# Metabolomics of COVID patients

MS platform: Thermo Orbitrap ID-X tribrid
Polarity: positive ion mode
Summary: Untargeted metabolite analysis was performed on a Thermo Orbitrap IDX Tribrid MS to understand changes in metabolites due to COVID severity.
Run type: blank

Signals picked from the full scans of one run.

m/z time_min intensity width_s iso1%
118.979 5.59 5.9e6 5 -
84.960 5.63 1.5e7 2 -
116.986 5.64 6.6e6 4 -
84.960 5.65 1.5e7 2 -
104.964 5.65 3.6e6 4 -
84.960 5.67 1.5e7 2 -
84.960 5.70 1.5e7 3 -
118.979 5.70 5.9e6 6 -
118.979 5.71 5.6e6 3 -
116.986 5.75 6.5e6 2 2
84.960 5.77 1.5e7 3 -
116.986 5.77 6.9e6 3 -
84.960 5.79 1.4e7 2 -
84.960 5.81 1.5e7 3 -
116.986 5.81 7.2e6 5 -
134.959 5.81 5.0e6 19 -
84.960 5.83 1.4e7 2 -
118.979 5.85 6.1e6 6 -
84.960 5.87 1.5e7 3 -
84.960 5.89 1.4e7 1 -
84.960 5.91 1.6e7 2 -
116.986 5.91 7.1e6 6 -
118.979 5.91 6.2e6 3 -
131.951 5.91 4.1e6 2 -
84.960 5.93 1.4e7 2 -
131.951 5.97 3.9e6 5 -
116.986 5.98 7.0e6 2 -
84.960 6.01 1.5e7 6 -
131.951 6.01 3.9e6 2 -
84.960 6.05 1.5e7 2 -
84.960 6.06 1.5e7 3 -
116.986 6.07 6.9e6 2 -
84.960 6.08 1.4e7 2 -
84.960 6.10 1.4e7 2 -
116.986 6.12 7.1e6 2 -
84.960 6.14 1.5e7 5 -
104.964 6.14 3.6e6 4 -
116.986 6.14 7.6e6 2 -
116.986 6.16 7.2e6 3 -
84.960 6.20 1.5e7 1 -
118.979 6.20 6.4e6 2 -
131.951 6.21 3.7e6 2 -
84.960 6.24 1.5e7 4 -
118.979 6.27 6.7e6 2 -
84.960 6.28 1.6e7 4 -
131.951 6.28 3.8e6 4 -
84.960 6.29 1.5e7 3 -
134.959 6.29 5.0e6 3 -
116.986 6.30 7.5e6 5 -
118.979 6.32 6.4e6 2 -
84.960 6.35 1.6e7 1 -
84.960 6.37 1.5e7 2 -
84.960 6.39 1.6e7 2 -
104.964 6.39 3.5e6 2 -
84.960 6.40 1.5e7 2 -
118.979 6.41 7.2e6 12 -
131.951 6.41 3.9e6 6 -
116.986 6.43 7.8e6 3 -
84.960 6.43 1.5e7 2 -
84.960 6.47 1.6e7 6 -
163.977 6.50 2.5e7 183 -
104.964 6.50 3.6e6 3 -
131.951 6.51 3.8e6 2 -
84.960 6.52 1.6e7 2 -
118.979 6.53 6.8e6 3 -
84.960 6.56 1.6e7 2 -
84.960 6.59 1.6e7 2 -
116.986 6.60 7.9e6 13 -
118.979 6.60 6.8e6 4 -
84.960 6.63 1.6e7 4 -
131.951 6.63 3.7e6 8 -
84.960 6.66 1.6e7 3 -
104.964 6.69 3.6e6 5 -
84.960 6.70 1.5e7 1 -
84.960 6.71 1.6e7 2 -
84.960 6.73 1.6e7 2 -
116.986 6.73 8.1e6 4 -
131.951 6.73 3.7e6 5 -
84.960 6.75 1.6e7 2 -
118.979 6.77 7.0e6 4 -
84.960 6.78 1.6e7 3 -
116.986 6.80 8.0e6 2 -
84.960 6.81 1.6e7 2 -
118.979 6.82 7.0e6 3 -
116.986 6.83 8.3e6 6 -
84.960 6.83 1.5e7 2 -
84.960 6.85 1.6e7 3 -
134.959 6.85 5.7e6 40 -
131.951 6.85 3.8e6 11 -
118.979 6.88 7.5e6 6 -
116.986 6.90 8.4e6 7 2
84.960 6.92 1.6e7 2 -
118.979 6.92 7.2e6 2 -
104.964 6.92 3.5e6 5 -
84.960 6.94 1.6e7 2 -
84.960 6.96 1.6e7 2 -
118.979 6.99 7.2e6 2 -
134.959 6.99 5.5e6 2 -
84.960 7.00 1.6e7 3 -
84.960 7.01 1.5e7 2 -
